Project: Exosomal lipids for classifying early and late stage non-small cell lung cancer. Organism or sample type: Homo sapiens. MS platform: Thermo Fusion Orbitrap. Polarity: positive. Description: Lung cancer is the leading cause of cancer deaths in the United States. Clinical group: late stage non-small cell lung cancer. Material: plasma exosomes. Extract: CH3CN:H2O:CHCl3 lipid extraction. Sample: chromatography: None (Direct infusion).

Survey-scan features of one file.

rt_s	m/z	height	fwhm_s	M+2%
42	634.453	1.3e6	27	-
42	590.426	1.3e6	27	-
42	546.400	1.2e6	22	-
42	678.479	1.1e6	27	-
42	502.374	9.8e5	27	-
42	722.505	9.2e5	27	-
42	458.348	7.4e5	22	-
42	766.531	6.2e5	27	-
42	759.573	4.9e5	71	-
42	419.316	3.8e5	22	-
42	384.217	3.1e5	22	-
42	414.321	2.9e5	22	-
42	810.557	2.6e5	27	-
42	427.378	2.6e5	22	-
42	594.494	2.5e5	22	-
42	391.284	2.3e5	71	-
42	441.298	2.3e5	22	-
42	550.468	2.3e5	22	-
42	444.405	2.2e5	22	-
42	463.146	2.2e5	71	-
42	638.520	2.1e5	22	-
42	447.347	1.9e5	71	-
42	402.228	1.9e5	22	-
42	371.147	1.8e5	27	-
42	376.298	1.7e5	65	-
42	682.547	1.4e5	27	-
42	327.078	1.2e5	71	-
42	854.584	1.2e5	33	-
42	485.204	1.1e5	22	-
42	458.322	1.0e5	49	-
42	530.403	1.0e5	65	-
42	414.296	1.0e5	27	-
42	683.283	1.0e5	27	-
42	436.309	9.6e4	38	-
42	560.416	8.7e4	33	-
42	415.212	8.7e4	71	-
42	480.335	8.2e4	33	-
42	614.819	8.1e4	65	-
42	692.494	7.2e4	27	-
42	299.314	7.2e4	71	-
42	813.685	6.9e4	65	-
42	732.554	6.7e4	71	-
42	433.331	6.5e4	71	-
42	338.238	6.4e4	71	-
42	736.521	6.2e4	27	-
42	824.770	6.2e4	71	-
42	368.425	5.9e4	38	-
42	512.416	5.9e4	27	-
42	716.333	5.8e4	27	-
42	992.740	5.6e4	71	-
42	410.856	5.5e4	65	-
42	807.573	4.9e4	49	-
42	537.169	4.1e4	71	-
47	647.459	9.2e5	44	14
47	666.618	9.1e5	71	-
47	760.585	5.2e5	71	-
47	786.601	4.7e5	38	-
47	782.570	4.4e5	71	-
47	685.415	2.0e5	38	-
47	829.799	1.5e5	71	-
47	464.144	1.4e5	71	-
47	370.355	1.3e5	71	-
47	610.184	1.2e5	71	-
47	758.222	1.2e5	71	-
47	877.805	1.2e5	71	-
47	812.616	7.7e4	71	-
47	902.817	7.5e4	71	-
47	558.857	7.0e4	71	-
47	669.441	6.1e4	38	-
47	424.282	5.9e4	71	-
47	760.218	4.9e4	38	-
47	822.482	4.5e4	54	-
47	759.588	4.3e4	65	-
47	684.803	4.1e4	60	-
47	806.508	4.0e4	49	-
53	701.410	1.6e5	65	-
53	874.786	1.5e5	71	-
53	785.588	1.3e5	71	-
53	446.120	1.3e5	71	-
53	252.159	8.5e4	71	-
53	696.607	8.0e4	65	-
53	685.203	7.9e4	71	-
53	256.300	7.5e4	71	-
53	762.592	5.9e4	71	-
53	809.589	5.2e4	65	-
53	904.833	4.6e4	54	-
53	852.801	3.4e4	38	-
53	787.669	3.1e4	38	-
58	371.101	3.0e5	71	22
58	261.185	1.3e5	71	-
58	703.575	1.2e5	71	-
58	687.548	1.2e5	65	-
58	770.851	9.7e4	54	-
58	738.647	8.6e4	71	-
58	550.217	6.1e4	71	-
58	476.199	4.4e4	49	-
58	605.585	4.3e4	54	-
58	811.669	3.6e4	38	-
63	753.613	1.6e6	71	-
63	758.570	1.1e6	71	-
63	315.253	9.6e5	71	-
63	279.093	4.6e5	71	-
63	536.165	3.4e5	71	23
63	529.399	3.3e5	71	-
63	671.574	3.1e5	71	-
63	316.212	2.6e5	71	-
63	810.601	2.3e5	71	-
63	287.277	1.4e5	71	-
63	355.070	1.3e5	71	-
63	760.576	1.0e5	65	-
63	259.190	9.9e4	71	-
63	673.590	9.7e4	71	-
63	801.553	9.5e4	71	-
63	806.570	9.2e4	71	-
63	254.173	8.8e4	71	-
63	788.616	8.4e4	71	-
63	640.603	8.2e4	71	-
63	340.357	8.0e4	71	-
63	429.089	7.9e4	59	-
63	695.574	7.9e4	65	-
63	687.442	7.8e4	65	-
63	520.340	7.1e4	60	-
63	447.117	7.1e4	65	-
63	430.244	6.8e4	71	-
63	226.141	6.5e4	71	-
63	1022.770	5.5e4	54	-
63	624.236	5.3e4	71	-
63	834.754	4.7e4	65	-
63	328.357	4.0e4	71	-
63	587.549	3.3e4	44	-
63	1216.750	3.1e4	38	-
69	360.324	1.2e6	71	-
69	675.678	9.5e5	71	-
69	462.147	7.5e5	71	-
69	445.120	3.9e5	71	-
69	337.235	3.2e5	65	-
69	550.629	1.9e5	71	-
69	684.203	1.8e5	71	-
69	408.308	1.8e5	71	-
69	1194.818	1.4e5	71	-
69	565.567	1.4e5	71	-
69	282.204	1.3e5	71	-
69	752.607	1.0e5	71	-
69	848.770	1.0e5	71	-
69	665.461	1.0e5	71	-
69	875.789	9.5e4	71	-
69	502.316	7.5e4	71	-
69	432.238	6.3e4	71	-
69	1000.788	5.5e4	65	-
69	697.658	5.5e4	60	-
69	881.757	5.3e4	60	-
69	410.472	5.1e4	60	-
69	879.741	4.9e4	60	-
69	978.760	4.9e4	71	-
69	846.755	4.1e4	54	-
69	599.390	4.1e4	44	-
69	834.601	3.2e4	44	-
74	634.876	3.0e5	59	-
74	808.585	1.0e5	65	-
74	537.535	9.8e4	71	-
74	302.196	7.6e4	71	-
74	540.889	7.1e4	43	-
74	490.870	6.9e4	65	-
74	647.574	5.3e4	65	-
74	608.877	4.9e4	48	-
74	472.902	4.9e4	54	-
74	903.821	4.5e4	65	-
74	669.180	4.4e4	38	-
74	828.809	4.4e4	60	-
74	936.750	4.3e4	71	-
74	711.548	4.2e4	54	-
74	352.321	3.9e4	48	-
79	286.274	9.1e5	71	-
79	685.436	6.6e5	71	-
79	332.280	4.6e5	71	-
79	498.901	4.0e5	59	-
79	258.279	3.2e5	71	-
79	668.634	2.9e5	71	13
79	702.864	2.1e5	59	-
79	604.354	2.0e5	38	-
79	228.196	1.8e5	71	-
79	608.385	1.4e5	43	-
79	775.596	1.0e5	71	-
79	321.315	8.3e4	71	-
79	391.230	7.3e4	71	-
79	504.858	6.9e4	54	-
79	686.200	4.8e4	71	-
79	257.247	4.1e4	32	-
79	312.290	4.0e4	43	-
79	756.554	3.8e4	65	-
79	337.308	3.8e4	60	-
79	993.743	3.7e4	54	-
79	480.841	3.4e4	43	-
85	338.342	3.7e6	71	2
85	680.480	3.4e6	71	10
85	288.290	2.7e6	71	-
85	244.263	1.5e6	43	-
85	270.279	1.4e6	71	-
85	663.454	1.3e6	71	-
85	476.307	8.8e5	43	-
